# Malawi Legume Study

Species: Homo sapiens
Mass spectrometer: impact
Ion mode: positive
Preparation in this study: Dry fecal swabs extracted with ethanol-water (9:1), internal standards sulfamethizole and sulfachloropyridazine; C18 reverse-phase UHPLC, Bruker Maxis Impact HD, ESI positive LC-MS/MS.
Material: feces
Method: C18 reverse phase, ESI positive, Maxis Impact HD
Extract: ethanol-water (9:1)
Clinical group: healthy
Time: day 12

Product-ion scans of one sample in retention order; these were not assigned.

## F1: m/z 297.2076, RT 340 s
95.085 15
99.043 5
111.083 5
117.076 8
121.103 11
147.085 6
233.196 6
238.130 10
252.274 12
253.167 8
255.239 6
261.142 6
264.271 12
265.168 15
281.139 8
282.282 100
295.232 14
297.208 30

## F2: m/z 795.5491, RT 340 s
116.078 2
166.093 2
207.001 2
271.995 2
273.027 3
276.019 2
316.151 2
322.284 2
328.810 2
365.212 2
391.073 2
485.372 2
697.741 2
791.591 5
792.577 2
793.664 2
793.978 3
795.554 100

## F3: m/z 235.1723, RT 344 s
97.990 8
116.000 9
118.043 8
125.095 9
149.120 7
150.982 13
152.969 7
158.049 7
163.037 12
179.073 7
179.111 9
194.994 10
195.028 9
211.124 9
212.979 7
221.032 7
221.755 9
235.172 100

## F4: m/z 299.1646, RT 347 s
85.075 9
93.063 6
111.081 8
147.120 7
154.939 8
155.063 6
186.104 8
190.967 8
192.877 8
219.215 9
227.206 7
233.158 6
266.040 7
282.202 7
282.282 100
297.222 7
297.247 6
299.164 54

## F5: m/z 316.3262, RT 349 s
105.034 6
123.126 12
146.106 8
149.062 100
150.067 15
152.094 7
173.095 6
196.994 8
204.101 8
209.093 10
218.140 6
225.219 5
256.999 5
268.307 6
279.291 6
298.317 18
301.159 6
316.326 32

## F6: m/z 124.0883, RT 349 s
83.061 6
93.869 5
107.060 2
116.973 3
124.089 100

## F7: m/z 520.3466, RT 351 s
104.108 22
125.004 5
171.034 5
184.010 4
184.075 72
185.083 6
206.954 4
290.894 4
297.035 5
331.223 4
335.204 4
337.276 5
443.032 5
458.973 4
459.252 4
477.129 4
502.327 8
520.348 100

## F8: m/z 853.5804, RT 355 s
105.112 47
184.071 62
279.927 49
313.975 45
337.116 55
365.143 57
403.918 47
440.995 60
444.878 45
447.296 57
449.056 47
494.288 55
591.085 55
684.426 60
723.395 45
748.520 47
775.556 66
849.631 100

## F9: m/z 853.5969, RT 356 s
117.094 3
167.037 4
179.026 4
235.960 4
260.161 3
261.053 3
262.974 4
274.082 3
279.120 5
295.151 3
301.157 4
377.203 5
395.173 5
402.062 5
421.184 5
451.154 5
558.365 5
853.597 100

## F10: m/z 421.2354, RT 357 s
94.077 4
146.984 16
221.057 5
252.272 5
260.080 4
261.118 5
280.017 4
302.980 4
319.196 10
320.673 4
321.144 16
322.168 5
355.215 11
373.217 5
377.172 4
418.108 4
419.191 37
421.238 100

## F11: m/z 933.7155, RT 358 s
243.089 3
261.104 11
319.199 8
320.190 3
337.209 52
338.211 13
343.228 14
355.219 100
356.222 16
357.221 2
373.229 11
374.235 2
635.330 4
635.462 95
636.467 41
637.466 11

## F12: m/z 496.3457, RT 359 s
86.094 9
109.063 3
157.096 3
184.076 100
185.081 6
309.217 3
313.269 4
313.915 2
314.284 4
337.208 7
343.253 3
354.308 2
395.156 5
469.197 3
475.181 3
478.354 3
493.228 3
496.346 32

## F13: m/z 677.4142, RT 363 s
150.990 5
250.258 6
265.163 7
308.316 5
360.946 5
380.441 6
422.233 6
444.813 6
536.527 6
538.531 10
539.538 6
558.583 6
559.187 6
574.365 5
583.805 7
632.423 10
664.066 8
677.416 100

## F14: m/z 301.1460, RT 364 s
97.098 5
123.085 6
126.975 6
166.020 5
192.964 4
207.214 4
215.027 5
237.032 4
244.175 6
245.086 5
264.261 5
271.172 6
271.877 8
281.010 4
282.171 6
282.293 4
299.187 4
301.147 100

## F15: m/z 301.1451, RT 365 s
80.946 6
83.083 4
151.111 8
154.080 4
155.105 3
172.008 4
205.079 3
242.262 3
245.059 4
245.158 4
246.225 4
249.062 4
258.135 4
259.976 4
260.974 4
267.150 4
282.288 13
301.144 100

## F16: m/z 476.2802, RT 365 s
97.100 8
123.092 13
175.952 8
197.088 8
228.984 10
243.156 9
245.150 8
257.150 9
285.239 12
313.017 10
313.278 18
339.302 10
411.460 12
415.232 16
424.040 12
433.236 40
434.236 15
476.280 100

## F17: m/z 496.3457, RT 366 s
94.075 4
104.108 24
125.003 11
127.000 4
145.109 4
184.076 100
185.080 7
188.020 4
220.021 4
239.237 5
275.154 4
292.131 4
313.277 4
372.708 4
437.211 4
478.339 13
481.373 4
496.345 84

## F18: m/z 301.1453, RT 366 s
91.056 9
137.128 5
138.981 6
163.041 6
180.099 5
203.112 10
210.979 10
242.284 10
246.237 7
254.270 7
257.039 6
271.079 7
275.152 15
282.287 7
282.314 8
284.045 6
285.245 6
301.147 100

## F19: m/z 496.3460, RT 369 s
86.098 2
104.108 22
105.111 2
125.003 3
184.075 56
185.077 5
258.119 2
313.273 3
478.330 5
479.335 3
496.346 100

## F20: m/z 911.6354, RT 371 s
120.001 6
175.132 8
191.103 7
242.019 6
305.161 7
313.273 9
382.091 10
388.096 6
458.137 6
509.130 9
518.058 6
553.006 7
570.281 6
694.302 6
724.327 8
807.878 6
896.454 6
911.637 100

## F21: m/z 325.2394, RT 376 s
95.008 11
133.070 8
139.076 8
160.121 9
197.158 7
223.951 7
245.111 8
264.278 30
271.112 8
275.124 9
291.195 9
293.728 8
294.211 7
304.110 8
306.281 12
323.156 11
323.228 13
325.239 100

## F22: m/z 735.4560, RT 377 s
104.111 7
140.069 12
144.063 7
184.076 13
306.292 7
317.008 7
321.200 7
399.187 8
492.285 7
536.292 9
548.363 7
631.410 8
689.452 11
711.619 7
732.560 30
732.718 7
733.551 8
735.460 100

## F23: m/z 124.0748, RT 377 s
84.043 100

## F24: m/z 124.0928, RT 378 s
83.011 59
83.061 56
83.116 50
84.044 100
84.961 78
97.059 88

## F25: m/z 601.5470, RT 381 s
125.098 3
143.110 3
149.135 5
153.131 4
163.149 3
167.143 4
177.167 3
181.160 3
185.158 3
195.181 3
213.186 3
227.201 4
247.245 8
265.256 24
266.259 3
283.267 100
284.271 18
285.272 3

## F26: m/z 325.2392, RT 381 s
85.098 3
93.068 4
95.087 11
97.102 6
109.105 4
111.120 6
139.116 4
167.149 4
185.164 3
247.246 5
265.255 16
266.259 4
283.272 22
284.275 7
307.267 5
323.152 5
323.260 100
325.240 100

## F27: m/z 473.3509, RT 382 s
97.101 4
132.015 4
168.042 7
188.098 4
197.085 4
216.063 4
233.183 4
239.045 5
287.166 4
306.148 4
322.236 6
322.746 6
324.660 5
325.233 3
357.244 4
391.243 4
433.243 6
473.355 100

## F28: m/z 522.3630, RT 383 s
104.107 39
157.096 7
184.075 78
199.046 11
205.087 9
258.117 11
339.303 10
341.317 9
357.242 7
389.037 7
399.259 8
421.271 10
446.293 10
471.523 7
473.071 8
504.346 8
520.333 13
522.361 100

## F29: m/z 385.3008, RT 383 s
81.070 7
83.023 7
111.083 5
147.103 6
149.102 5
155.108 5
219.186 6
280.113 7
283.246 9
307.198 5
315.151 6
326.150 8
344.261 7
345.245 5
347.244 5
357.232 5
383.077 8
385.297 100

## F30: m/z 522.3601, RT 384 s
86.095 7
104.109 34
184.076 62
185.081 8
199.037 4
329.165 4
339.297 6
340.299 5
341.300 4
419.839 7
421.279 4
436.743 4
476.977 4
483.199 4
504.360 9
520.254 4
520.343 8
522.361 100

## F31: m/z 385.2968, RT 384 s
82.948 5
93.072 7
133.087 6
197.127 4
201.128 9
215.139 6
247.134 7
275.037 5
316.934 5
321.825 8
322.225 5
341.182 5
347.244 5
359.212 5
365.169 5
375.256 4
383.285 7
385.301 100

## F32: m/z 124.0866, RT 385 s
83.060 1
97.077 1
107.059 1
124.089 100

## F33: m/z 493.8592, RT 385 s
76.077 7
86.098 8
104.109 16
117.092 12
136.967 6
175.134 11
184.074 100
186.109 5
186.127 6
224.968 6
232.138 6
244.168 6
302.210 6
313.280 5
339.855 6
353.318 10
367.182 6
419.262 7

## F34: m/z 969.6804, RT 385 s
161.138 10
187.022 9
250.082 10
281.108 8
282.031 7
313.263 11
344.237 9
345.270 8
369.085 8
376.998 8
425.173 8
526.278 8
628.018 8
686.791 7
721.999 9
758.770 9
884.830 7
969.684 100

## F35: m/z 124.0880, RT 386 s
83.063 5
107.061 1
124.089 100

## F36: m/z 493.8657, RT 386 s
86.093 8
89.057 11
97.066 9
104.109 15
125.004 13
155.012 10
168.038 9
184.076 100
198.128 8
239.994 9
252.153 9
265.088 9
288.873 10
300.238 10
353.304 10
391.218 9
444.370 10
463.527 11

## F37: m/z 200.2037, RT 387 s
80.947 5
81.068 6
113.135 7
132.965 9
154.992 6
155.976 15
159.977 6
181.146 10
198.120 10
200.206 100

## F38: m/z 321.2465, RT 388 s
121.102 6
125.032 4
177.020 6
181.162 6
191.182 5
193.015 6
207.136 5
220.087 6
228.889 6
263.199 5
277.069 5
281.247 4
285.068 5
293.137 6
302.025 3
319.170 9
321.246 100

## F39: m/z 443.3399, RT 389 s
136.075 17
147.121 10
149.142 13
155.891 10
164.919 9
165.056 17
173.025 12
179.114 11
182.087 12
195.176 12
219.173 10
324.275 9
339.224 12
399.331 10
441.223 9
441.273 10
441.379 13
443.335 100

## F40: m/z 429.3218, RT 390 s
85.031 18
126.058 9
137.092 11
142.061 9
165.093 18
168.042 8
216.983 9
220.914 9
285.069 8
289.161 9
343.228 14
355.197 9
358.241 10
363.408 10
379.232 8
384.163 11
426.356 10
429.322 100

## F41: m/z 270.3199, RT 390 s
81.070 4
95.083 7
203.022 6
206.996 6
209.195 5
210.089 6
229.193 4
230.144 6
235.224 5
258.113 9
270.319 100

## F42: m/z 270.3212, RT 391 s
113.097 4
127.148 5
137.135 11
149.141 7
165.016 4
165.089 4
181.088 5
195.060 6
210.116 4
212.112 4
214.086 6
230.148 12
231.128 5
238.141 5
243.034 6
245.727 4
252.161 5
270.320 100

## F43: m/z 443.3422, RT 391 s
98.983 10
135.120 7
141.128 7
151.075 5
155.013 20
156.016 5
165.063 7
165.092 24
175.141 6
207.166 7
217.203 5
229.054 7
265.033 8
286.111 5
313.013 5
377.324 5
441.321 5
443.338 100

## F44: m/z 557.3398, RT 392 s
181.083 8
197.083 9
210.117 8
216.932 8
218.928 8
277.124 8
319.162 11
401.300 11
413.115 11
418.969 10
495.302 8
539.033 9
543.400 12
554.241 8
554.351 15
554.385 9
555.298 9
557.333 100

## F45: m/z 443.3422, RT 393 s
98.986 6
130.051 6
137.138 4
155.004 4
165.094 4
169.092 4
173.024 5
197.078 5
229.050 5
237.121 4
247.209 5
286.852 4
296.118 4
357.264 4
377.969 4
440.474 5
441.269 4
443.340 100

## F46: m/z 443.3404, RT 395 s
75.027 3
98.988 3
133.101 4
143.003 3
155.010 4
173.026 3
179.073 3
182.017 4
190.935 4
266.175 3
299.247 3
311.150 3
328.933 3
338.120 3
407.349 3
430.741 3
441.380 3
443.339 100

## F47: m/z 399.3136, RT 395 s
80.949 5
85.028 14
113.136 3
158.966 4
159.021 3
172.957 4
177.022 4
199.089 2
234.928 4
239.931 3
281.031 2
289.186 5
318.316 4
332.195 3
338.110 4
339.279 4
397.187 4
399.315 100

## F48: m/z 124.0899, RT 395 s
83.059 2
84.960 2
107.063 2
108.063 3
124.088 100

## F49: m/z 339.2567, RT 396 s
140.959 3
150.099 3
173.119 3
186.139 3
236.944 3
256.987 3
296.996 3
321.220 3
336.076 2
336.108 3
337.014 3
337.108 100
337.212 3
339.252 15

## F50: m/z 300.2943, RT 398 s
109.091 5
119.087 6
125.041 5
137.095 4
138.139 4
165.129 5
202.083 4
257.006 5
266.913 5
282.285 6
283.171 5
283.267 13
284.269 5
287.163 5
289.680 7
298.249 4
298.352 9
300.293 100

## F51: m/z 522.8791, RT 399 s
81.035 66
95.085 41
106.050 67
117.071 45
117.092 75
117.844 39
122.028 39
124.086 47
133.091 41
168.039 86
184.077 42
202.916 44
273.186 39
335.316 48
339.275 67
341.310 100
406.192 39
436.043 41

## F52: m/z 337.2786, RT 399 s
79.056 23
93.071 33
101.071 23
133.103 23
140.073 29
149.044 17
151.100 18
151.151 23
159.008 20
161.128 15
184.876 18
194.936 21
200.950 15
241.122 21
287.909 17
319.298 31
335.221 17
337.281 100

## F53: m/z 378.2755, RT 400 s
97.070 13
109.100 14
132.085 10
133.046 12
133.087 13
134.077 9
183.214 13
195.128 20
195.152 9
219.052 10
233.068 9
237.090 10
247.223 10
269.236 11
323.349 8
355.212 10
376.314 13
378.278 100

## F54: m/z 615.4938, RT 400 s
89.057 40
123.124 27
133.088 95
195.125 25
197.039 23
200.905 33
210.931 23
257.283 25
277.032 34
293.170 26
295.120 32
299.162 24
375.254 29
389.148 29
415.262 100
416.218 31
455.211 24
606.913 24

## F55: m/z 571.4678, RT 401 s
87.041 9
89.060 28
95.088 11
116.966 11
133.091 25
174.109 9
177.081 9
177.116 23
290.132 9
301.132 11
313.277 16
323.796 13
335.073 10
371.235 100
373.251 15
457.050 9
553.441 25
571.464 48

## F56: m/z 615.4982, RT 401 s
85.030 15
104.112 22
133.092 35
166.939 19
191.079 14
233.003 14
246.925 15
247.936 13
288.923 15
377.286 14
415.258 100
416.939 13
457.323 13
476.226 17
513.957 16
559.258 14
604.829 15
613.256 14

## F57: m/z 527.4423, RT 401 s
88.041 10
89.061 39
106.056 10
133.086 28
177.113 16
187.128 7
265.171 10
283.186 8
327.210 100
328.204 11
337.277 12
341.318 22
354.307 15
509.383 10
509.413 19
525.351 27
525.848 23
527.439 21

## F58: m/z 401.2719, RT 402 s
83.085 3
115.118 3
143.145 3
147.078 3
169.920 3
192.113 2
225.036 4
240.253 4
275.241 2
312.188 2
341.192 3
341.941 4
343.222 3
361.191 2
376.051 4
382.097 3
399.317 100
401.272 20

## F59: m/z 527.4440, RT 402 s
86.105 6
89.061 23
90.061 10
106.046 7
133.087 18
177.114 13
227.247 6
302.132 7
327.149 6
327.207 100
328.217 17
341.312 39
442.983 7
509.409 11
510.412 8
524.374 7
525.361 26
525.876 7

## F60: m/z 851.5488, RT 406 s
87.041 30
140.079 11
167.112 7
203.139 11
226.999 8
259.176 8
332.798 7
377.274 11
497.066 8
498.263 7
499.924 7
505.163 7
578.857 9
707.317 10
759.430 7
805.533 15
848.547 13
851.541 100
